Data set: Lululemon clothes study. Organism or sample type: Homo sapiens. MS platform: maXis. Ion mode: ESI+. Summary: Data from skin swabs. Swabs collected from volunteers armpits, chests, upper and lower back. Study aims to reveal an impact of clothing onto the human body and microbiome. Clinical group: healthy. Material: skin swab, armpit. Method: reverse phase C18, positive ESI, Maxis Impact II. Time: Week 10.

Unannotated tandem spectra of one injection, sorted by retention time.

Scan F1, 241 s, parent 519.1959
Large, above 20% of base peak: 519.1926
Medium, 5-20%: 125.0962, 213.1217, 226.1445, 241.0971, 245.1275, 300.1138, 315.1920, 373.2173, 443.1320, 476.2133, 477.2037, 499.2419, 501.2686, 503.2411, 511.1631, 517.2773
Small, below 5%: 183.1438, 269.1317, 271.1710, 277.1557, 297.1164, 310.2792, 327.1330, 449.3075, 451.1837, 475.1964, 481.2188

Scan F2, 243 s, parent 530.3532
Large, above 20% of base peak: 147.0981, 530.3535
Medium, 5-20%: 103.0773, 143.1160, 148.1071, 155.0650, 157.1002, 163.1072, 167.0670, 185.0951, 191.1285, 192.0354, 202.0987, 211.1411, 225.1428, 257.1576, 264.1278, 267.1593, 269.2172, 271.2097, 272.1792, 283.1426, 283.1761, 293.1825, 329.2008, 349.2459, 415.2429, 453.1240

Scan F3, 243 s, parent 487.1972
Large, above 20% of base peak: 325.1436, 451.3199, 485.2632
Medium, 5-20%: 107.0511, 133.0665, 133.0918, 136.0883, 153.0569, 165.0561, 178.0646, 185.1330, 191.0625, 191.1092, 195.9379, 203.1164, 236.2214, 247.1119, 251.1573, 251.1888, 256.1718, 281.1456, 313.1066, 326.1456, 327.1542, 379.3020, 382.1931, 420.9763, 472.3256

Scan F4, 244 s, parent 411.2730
Large, above 20% of base peak: 125.0971, 127.0597, 164.0675, 164.1236, 165.0894, 167.0721, 178.0753, 181.1016, 193.0882, 193.1299, 203.1079, 212.1464, 213.1669, 215.1445, 227.1163, 231.0861, 232.1438, 253.1931, 255.0765, 256.2011, 271.2095, 275.1970, 311.1364, 338.2080, 347.2144, 351.0844, 351.1626, 375.2213

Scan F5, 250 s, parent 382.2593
Large, above 20% of base peak: 382.2594
Medium, 5-20%: 85.0300, 99.0809, 105.0718, 123.0471, 125.0628, 126.0693, 144.0990, 145.1028, 151.0735, 158.0299, 161.1368, 166.0963, 179.0516, 183.1046, 189.1237, 191.0952, 193.1574, 225.1066, 227.1370, 245.0746, 257.1956, 273.1982, 284.2457, 285.1732, 295.9197, 311.1590, 363.2170

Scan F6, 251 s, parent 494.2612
Large, above 20% of base peak: 105.0698, 125.0941, 136.0463, 193.1157, 199.1508, 200.9479, 217.1065, 224.1277, 227.1250, 233.1550, 234.2388, 235.1426, 238.1595, 239.0977, 245.1308, 279.2313, 280.2278, 287.1768, 298.1920, 302.1703, 367.2552, 371.2854, 372.2602, 373.2137, 419.2003, 477.2366, 491.2710, 492.3009

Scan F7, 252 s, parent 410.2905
Large, above 20% of base peak: 410.2888
Medium, 5-20%: 91.0534, 93.0774, 101.1030, 117.0706, 119.0849, 125.0624, 131.0412, 143.1136, 149.1340, 159.1045, 159.1232, 165.0919, 173.1273, 189.1102, 189.1665, 191.0739, 215.1820, 232.0922, 238.0951, 255.2120, 256.2173, 272.0148, 273.2233, 313.1734, 353.1761, 354.1848, 371.1812

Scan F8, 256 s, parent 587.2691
Large, above 20% of base peak: 133.0872, 587.2655
Medium, 5-20%: 107.0840, 127.0754, 133.0637, 137.0984, 139.0758, 195.0635, 203.1419, 207.1064, 219.0647, 221.1050, 249.1477, 319.0759, 324.2226, 337.1138, 345.1912, 349.2397, 391.2512, 417.2296, 499.2042, 511.2315, 520.2949, 536.2828, 540.2748, 569.3172, 571.3527, 584.2982

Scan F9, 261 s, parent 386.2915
Large, above 20% of base peak: 386.2894
Medium, 5-20%: 97.1024, 99.0509, 111.0835, 123.1177, 144.1008, 189.1631, 205.1619, 369.2233, 369.2597, 384.2782
Small, below 5%: 107.0880, 109.1045, 119.0982, 172.1198, 180.1780, 196.1830, 197.1913, 199.1340, 223.1688, 243.2108, 276.1589, 320.1437, 335.2367, 337.1976, 351.2370, 367.2224, 367.2476

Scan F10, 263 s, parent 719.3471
Large, above 20% of base peak: 719.3478
Medium, 5-20%: 133.0667, 161.0993, 168.0659, 179.0681, 193.0913, 201.1093, 203.1422, 251.1008, 276.1529, 277.2063, 337.0997, 351.2528, 361.2434, 375.2102, 377.1917, 377.2536, 385.0996, 392.3003, 395.2365, 407.2497, 410.2791, 433.2772, 454.1977, 457.7357, 521.2682, 680.1959, 699.3645

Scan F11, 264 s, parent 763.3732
Large, above 20% of base peak: 763.3764
Medium, 5-20%: 97.0652, 111.0478, 115.1094, 157.0851, 163.1147, 203.1049, 204.0795, 213.1239, 253.0796, 265.1773, 275.0647, 287.1070, 293.1994, 336.2038, 350.2041, 357.1363, 435.2739, 456.2321, 471.1635, 496.1740, 497.2480, 511.2177, 563.1848, 563.2935, 579.0899, 743.4921, 760.4257

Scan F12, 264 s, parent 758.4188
Large, above 20% of base peak: 155.0715, 173.0788, 199.0987, 261.1329, 433.2130, 477.2341, 742.3936, 758.4184
Medium, 5-20%: 101.0709, 147.0836, 167.0834, 201.0271, 201.0553, 205.0964, 229.1374, 247.0710, 345.1577, 390.1764, 403.2975, 455.2700, 509.3194, 553.3460, 564.3007, 595.3088, 650.1500, 653.3275, 697.0846, 756.5815

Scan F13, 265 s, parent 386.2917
Large, above 20% of base peak: 155.0972, 384.2759
Medium, 5-20%: 83.0529, 93.0694, 110.1034, 127.1135, 130.0423, 144.0848, 161.0939, 163.1478, 167.0811, 181.1363, 183.1107, 203.1844, 205.0850, 219.1442, 222.1585, 247.0616, 313.1874, 322.9542, 327.2127, 349.2412, 359.1450, 367.2732, 368.2641, 369.2809, 381.4652, 384.2005

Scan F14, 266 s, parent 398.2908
Large, above 20% of base peak: 98.0721, 107.0837, 135.1139, 137.0957, 153.0920, 163.1347, 165.0915, 209.1140, 209.1907, 223.1684, 239.1220, 282.1508, 288.1804, 304.3719, 373.1284, 398.2912
Medium, 5-20%: 185.0946, 200.1113, 207.1409, 211.1347, 227.1727, 231.1308, 241.1340, 263.1796, 285.2198, 307.2485, 363.2069, 367.1096

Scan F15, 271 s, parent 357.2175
Large, above 20% of base peak: 139.0522, 219.1745, 220.1761
Medium, 5-20%: 85.0649, 127.0753, 160.0977, 162.1141, 163.1172, 165.0508, 175.1532, 177.0931, 185.1382, 203.1361, 205.1163, 227.1340, 239.1223, 246.1608, 283.1590, 338.9515, 355.1817
Small, below 5%: 121.0359, 149.8618, 161.0888, 195.1412, 297.2196, 339.2742, 341.2321, 351.1436

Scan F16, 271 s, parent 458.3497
Large, above 20% of base peak: 85.0291, 93.0789, 249.1443, 289.1012, 304.1605, 308.1817, 356.3171, 430.0667, 458.3494
Medium, 5-20%: 81.0308, 99.0426, 103.0424, 123.1196, 137.1379, 141.1027, 143.1135, 160.0894, 163.1553, 167.1091, 213.1073, 231.1191, 233.1216, 245.1370, 247.1710, 284.8404, 307.1897, 319.2238, 424.2468

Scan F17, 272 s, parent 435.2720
Large, above 20% of base peak: 435.2723
Medium, 5-20%: 105.0718, 150.0692, 165.0840, 177.1116, 195.0939, 207.0689, 210.1177, 219.1411, 222.1049, 225.0409, 231.0676, 237.1218, 262.0698, 264.0951, 286.2538, 287.1473, 317.2143, 327.2053, 333.2088, 341.1769, 351.1884, 373.2098, 377.2062, 400.2356, 417.2104, 433.2282, 433.2593

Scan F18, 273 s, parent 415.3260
Large, above 20% of base peak: 77.0071, 94.0745, 95.0929, 101.0605, 107.0835, 109.0689, 111.0434, 113.1029, 117.0937, 129.0331, 134.1062, 155.0699, 173.0812, 191.1908, 217.1078, 227.1283, 245.1111, 245.1423, 257.2234, 261.0800, 292.2577, 345.1441, 395.2775, 396.2441, 399.2397, 413.2102, 413.3263, 415.3232

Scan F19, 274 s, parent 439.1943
Large, above 20% of base peak: 439.1938
Medium, 5-20%: 93.0863, 109.1043, 125.0959, 153.0893, 349.0782, 437.2434
Small, below 5%: 113.0585, 123.0750, 133.0660, 135.1207, 140.0634, 144.0963, 161.1287, 187.0906, 211.0823, 225.0552, 225.1598, 251.1183, 288.1429, 305.2408, 308.0570, 328.2390, 337.2075, 365.1934, 374.6528, 403.2841, 427.7022

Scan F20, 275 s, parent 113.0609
Large, above 20% of base peak: 113.0602
Small, below 5%: 75.9674

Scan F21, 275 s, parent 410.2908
Large, above 20% of base peak: 410.2890
Medium, 5-20%: 85.0230, 97.0629, 122.0674, 123.0927, 127.0704, 133.1027, 144.1034, 157.0496, 168.1115, 178.0878, 185.0808, 199.0912, 203.1638, 207.1324, 221.1112, 227.0613, 249.2064, 311.2228, 312.2179, 317.2062, 365.1999, 365.2684, 373.2418, 392.2350, 393.2559, 398.0621, 404.7090

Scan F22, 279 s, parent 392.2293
Large, above 20% of base peak: 113.0610, 157.0980, 307.2012, 353.1778, 373.2390
Medium, 5-20%: 114.0524, 115.0755, 156.1186, 202.0850, 204.1512, 227.0748, 242.1940, 247.0904, 249.1042, 249.1451, 251.1262, 279.1263, 279.1562, 291.2155, 295.2258, 314.1688, 316.1309, 331.2192, 345.3104, 359.2642, 375.1950, 390.2443, 392.2334

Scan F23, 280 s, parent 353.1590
Large, above 20% of base peak: 85.0289, 295.1934, 296.1971, 353.1580
Medium, 5-20%: 86.0322, 101.0571, 107.0883, 109.1008, 135.1145, 137.1103, 147.1177, 155.1075, 173.1591, 177.0857, 189.1133, 193.1218, 193.1608, 220.1574, 227.1167, 241.0238, 245.1003, 252.1275, 290.2477, 328.1147, 331.2388, 332.3270, 337.2351, 351.1857

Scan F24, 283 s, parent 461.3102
Large, above 20% of base peak: 461.3099
Medium, 5-20%: 163.0510, 227.1224, 239.1684, 253.1464, 317.3844, 429.3812, 459.2541
Small, below 5%: 125.0962, 134.0652, 153.0995, 155.1045, 160.1347, 195.1021, 210.1436, 245.1026, 245.1317, 263.1249, 291.1498, 333.2050, 337.1718, 343.1144, 387.1137, 409.2378, 417.2655, 445.1802, 449.1598, 453.6744

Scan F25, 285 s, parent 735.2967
Large, above 20% of base peak: 488.2636, 735.3001
Medium, 5-20%: 106.0621, 171.1190, 184.0775, 219.0779, 238.1163, 290.2694, 294.2162, 312.6622, 324.1970, 327.0971, 365.1933, 381.1654, 400.1479, 423.2260, 423.2997, 432.3037, 445.1047, 455.2223, 467.3194, 472.3093, 476.2777, 507.2778, 677.4302, 682.4031, 697.2049, 732.4445

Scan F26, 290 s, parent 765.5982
Large, above 20% of base peak: 280.2625, 281.2658, 316.2841, 317.2860
Medium, 5-20%: 149.0947, 197.1909, 217.1642, 238.2636, 250.2534, 261.1064, 282.1074, 284.1816, 298.2750, 317.1535, 349.1942, 360.1867, 361.2457, 368.2132, 415.2580, 429.2075, 450.3588, 455.2066, 472.2988, 488.7661, 662.4335, 763.3600, 763.4427, 765.5974

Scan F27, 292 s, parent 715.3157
Large, above 20% of base peak: 715.3165
Medium, 5-20%: 101.0648, 117.0596, 117.0941, 118.1026, 159.0529, 181.0932, 183.1977, 184.0612, 187.1133, 205.0591, 231.1371, 233.1795, 249.1535, 255.1587, 272.2542, 280.1442, 333.1395, 333.1758, 343.0627, 407.1977, 422.1981, 434.2851, 461.2860, 463.2985, 467.2375, 604.2234, 713.3735

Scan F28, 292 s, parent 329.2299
Large, above 20% of base peak: 329.2305
Medium, 5-20%: 102.0925, 107.0860, 113.0609, 119.0873, 123.0842, 125.0807, 141.0885, 149.0584, 149.1289, 151.0784, 160.1121, 167.1425, 172.1014, 219.0674, 231.1342, 239.1685, 251.0812, 269.1057, 293.2047, 307.1303, 312.2479, 313.2048, 313.2506
Small, below 5%: 145.1001, 173.0930, 215.1150, 294.1820

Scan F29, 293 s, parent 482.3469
Large, above 20% of base peak: 482.3483
Medium, 5-20%: 85.0286, 99.0792, 108.1043, 121.0424, 137.0562, 143.1063, 151.1126, 159.1183, 166.0937, 171.1335, 183.1412, 195.1189, 199.1002, 218.0752, 243.2038, 248.0986, 288.1403, 294.1069, 295.8478, 298.1610, 309.1439, 342.1782, 367.1864, 386.6947, 416.2127, 431.3313, 448.2783

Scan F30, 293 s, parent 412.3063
Large, above 20% of base peak: 412.3058
Medium, 5-20%: 81.0703, 97.1004, 121.0994, 131.0867, 138.0699, 141.1264, 143.1135, 145.0521, 145.1025, 177.1169, 183.1358, 194.0910, 207.1196, 213.0462, 234.1626, 251.1317, 269.2168, 271.1711, 277.1094, 279.1287, 313.0779, 313.2189, 331.1797, 337.1171, 349.7307, 395.1720, 405.6723
